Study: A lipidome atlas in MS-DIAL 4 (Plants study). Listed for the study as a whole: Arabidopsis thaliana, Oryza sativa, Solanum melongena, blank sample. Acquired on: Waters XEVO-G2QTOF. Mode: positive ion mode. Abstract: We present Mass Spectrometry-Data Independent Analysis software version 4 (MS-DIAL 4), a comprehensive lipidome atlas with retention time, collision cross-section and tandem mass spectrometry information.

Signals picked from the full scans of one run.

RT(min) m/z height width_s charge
9.50 932.0226 3.2e2 11 -
9.50 903.8103 3.1e2 14 -
9.53 1373.2775 2.0e3 7 -
9.53 1046.9285 1.8e3 11 -
9.53 930.6786 1.4e3 13 -
9.53 449.3353 8.6e2 55 -
9.53 1006.8792 8.4e2 8 1
9.53 1001.9076 7.6e2 12 -
9.53 911.7932 6.6e2 14 -
9.53 156.1160 3.5e2 21 -
9.56 171.1467 7.2e2 15 -
9.56 419.3243 6.3e2 16 -
9.56 1014.8791 5.9e2 13 -
9.56 1044.8900 3.2e2 16 -
9.60 1026.9016 1.6e3 12 -
9.60 1072.9562 1.4e3 8 1
9.60 977.7860 1.0e3 12 -
9.60 1013.9015 9.8e2 9 -
9.60 167.0359 6.1e2 25 -
9.60 1030.9123 4.8e2 8 -
9.64 251.1847 1.0e3 24 -
9.64 911.8496 9.9e2 9 -
9.64 978.8294 6.5e2 6 -
9.64 870.7969 5.5e2 13 -
9.64 989.8458 3.1e2 14 -
9.66 999.6933 2.0e3 7 -
9.66 998.6918 1.2e3 9 -
9.66 149.9350 7.6e2 39 -
9.66 964.8258 6.2e2 6 1
9.66 912.8340 5.5e2 3 -
9.66 923.8308 3.7e2 9 -
9.68 1025.8972 1.0e3 9 -
9.68 994.8705 5.9e2 11 -
9.68 918.8472 5.9e2 11 -
9.68 717.4419 4.1e2 19 -
9.68 893.5383 3.2e2 13 -
9.70 742.7468 2.3e3 6 -
9.70 1072.9387 5.6e2 5 -
9.70 1052.9131 4.5e2 7 -
9.70 810.7557 3.4e2 10 -
9.72 1024.9105 1.9e3 9 -
9.72 988.8450 7.4e2 10 -
9.72 715.4927 3.3e2 14 -
9.72 996.8770 3.1e2 9 -
9.72 418.2436 2.8e2 7 -
9.74 1023.9056 1.8e3 5 -
9.74 149.0244 1.5e3 120 -
9.74 1010.8866 1.2e3 6 1
9.74 962.8339 9.3e2 6 -
9.74 946.8272 5.8e2 13 -
9.74 205.0844 4.8e2 7 -
9.74 1100.9665 4.0e2 11 -
9.74 193.1446 2.8e2 8 -
9.75 702.7094 1.3e3 6 1
9.75 1039.9241 4.4e2 4 -
9.75 371.3092 3.0e2 8 -
9.75 209.0801 2.8e2 20 -
9.77 742.7052 2.7e3 5 1
9.77 1006.9034 6.3e2 5 -
9.77 960.8901 4.7e2 4 -
9.77 870.8103 4.5e2 6 1
9.77 918.8654 3.5e2 7 -
9.77 947.8494 3.0e2 12 -
9.77 371.3236 2.8e2 5 -
9.78 129.1009 7.2e2 4 -
9.78 167.0356 5.3e2 6 -
9.80 729.7211 1.4e3 6 -
9.80 944.8540 1.2e3 8 -
9.80 872.5556 1.1e3 6 -
9.80 671.6728 1.0e3 3 1
9.80 279.1581 9.7e2 8 -
9.80 103.1128 6.4e2 7 -
9.80 714.5041 5.8e2 15 -
9.80 767.7249 4.1e2 4 -
9.80 796.7806 3.8e2 10 -
9.80 169.1329 3.0e2 16 -
9.80 780.5459 2.8e2 6 -
9.81 871.5673 1.4e3 23 -
9.81 730.7347 1.1e3 5 -
9.81 697.6690 5.9e2 5 -
9.81 819.7718 5.7e2 4 -
9.81 690.4989 5.2e2 2 -
9.81 413.2661 4.6e2 5 -
9.81 125.1058 3.7e2 7 -
9.81 450.3487 3.6e2 8 -
9.81 698.6860 2.8e2 3 -
9.82 944.8676 1.3e3 6 -
9.82 199.1739 5.1e2 16 -
9.82 731.7490 3.0e2 2 -
9.82 1009.9145 2.9e2 5 -
9.83 171.1519 6.3e2 22 -
9.83 832.7809 5.2e2 6 -
9.83 167.0392 4.6e2 7 -
9.83 740.7225 4.0e2 5 -
9.84 858.8044 1.8e3 5 1
9.84 190.9583 1.3e3 90 -
9.84 821.7845 8.5e2 6 -
9.84 810.7747 8.3e2 6 -
9.84 419.3117 6.3e2 6 -
9.84 1011.9155 5.6e2 6 -
9.84 1061.9192 5.1e2 11 -
9.84 195.1243 4.9e2 3 -
9.84 193.1488 3.2e2 4 -
9.84 766.7409 2.9e2 4 -
9.84 139.1243 2.8e2 21 -
9.85 129.1035 8.5e2 38 -
9.85 893.5385 5.6e2 7 -
9.85 279.1680 5.5e2 9 -
9.85 899.8271 3.0e2 5 -
9.87 1008.8914 2.4e3 6 1
9.87 1061.8944 1.2e3 9 -
9.87 114.0923 7.4e2 4 -
9.87 936.8704 7.1e2 18 -
9.87 747.5985 4.4e2 8 -
9.87 1050.9483 3.9e2 8 -
9.88 977.8880 8.1e2 5 -
9.88 1048.9103 4.2e2 11 -
9.88 1064.9218 4.0e2 8 -
9.88 922.8419 3.0e2 10 -
9.88 234.0524 2.9e2 18 -
9.91 973.8898 2.0e3 13 -
9.91 1037.7172 1.9e3 8 1
9.91 947.8664 1.5e3 7 -
9.91 953.8063 1.3e3 12 -
9.91 976.9011 1.1e3 8 -
9.91 1049.9298 5.1e2 9 -
9.91 1065.9341 4.7e2 11 -
9.91 969.7744 4.6e2 5 -
9.91 797.7874 3.9e2 9 -
9.91 1048.9316 3.4e2 14 -
9.93 851.7526 1.2e3 6 -
9.93 1001.8829 1.0e3 16 -
9.93 964.8253 8.7e2 9 -
9.93 975.9055 7.8e2 8 -
9.93 1003.9150 7.0e2 8 -
9.93 980.8214 5.8e2 13 -
9.93 885.8131 5.4e2 19 -
9.93 902.8139 3.9e2 11 -
9.96 963.8356 2.8e3 14 -
9.96 937.8163 2.3e3 11 -
9.96 427.3774 9.5e2 27 -
9.96 997.8951 8.6e2 8 -
9.96 916.8473 7.8e2 12 -
9.96 935.6608 6.3e2 9 -
9.96 158.1557 4.0e2 15 -
9.96 1029.8990 3.4e2 16 -
9.96 129.0657 3.1e2 14 -
9.98 665.6986 2.1e3 9 -
9.98 965.8411 8.2e2 14 -
9.98 228.1983 5.4e2 14 -
9.98 939.8437 5.2e2 11 -
9.98 697.6716 4.6e2 10 -
9.98 917.8263 4.2e2 8 -
9.98 991.8263 3.3e2 12 -
9.98 850.8260 2.8e2 13 -
10.01 915.7958 1.7e3 6 -
10.01 999.7040 1.6e3 11 -
10.01 397.3813 1.5e3 11 -
10.01 953.8917 1.5e3 4 -
10.01 1002.7128 1.1e3 6 -
10.01 924.8667 5.0e2 8 -
10.01 954.8617 4.6e2 15 -
10.01 199.1759 3.5e2 13 -
10.03 690.5042 8.2e2 15 -
10.03 873.8030 6.2e2 11 -
10.03 1014.9070 6.0e2 19 1
10.03 938.8725 5.9e2 9 -
10.03 979.7975 5.4e2 11 -
10.03 398.3914 4.8e2 12 -
10.03 939.8875 4.4e2 10 -
10.06 1025.9251 1.7e3 6 -
10.06 1027.9236 1.2e3 9 -
10.06 808.7844 1.1e3 6 -
10.06 873.8320 1.0e3 9 -
10.06 940.8505 6.4e2 4 -
10.06 670.6453 4.6e2 6 -
10.06 688.4818 4.3e2 16 -
10.06 418.2525 2.8e2 11 -
10.08 900.8399 1.3e3 6 -
10.08 754.7426 1.2e3 7 -
10.08 703.7164 8.7e2 11 -
10.08 1026.9617 5.9e2 11 -
10.08 705.7222 4.7e2 11 -
10.08 156.1141 3.9e2 9 -
10.08 937.8345 3.7e2 6 -
10.08 237.1726 3.1e2 12 -
10.10 991.8872 4.7e2 9 -
10.12 712.4913 6.0e2 35 -
10.12 450.3485 5.2e2 4 -
10.12 537.4392 4.8e2 16 -
10.13 947.8866 3.9e2 10 -
10.13 716.7245 2.6e3 6 1
10.13 704.7230 9.9e2 9 -
10.13 848.8008 9.0e2 3 -
10.13 755.7353 7.0e2 6 -
10.13 996.9047 5.2e2 3 -
10.13 697.6838 4.1e2 6 -
10.13 205.0805 3.2e2 5 -
10.14 392.2869 2.3e3 61 -
10.14 279.1600 1.2e3 11 -
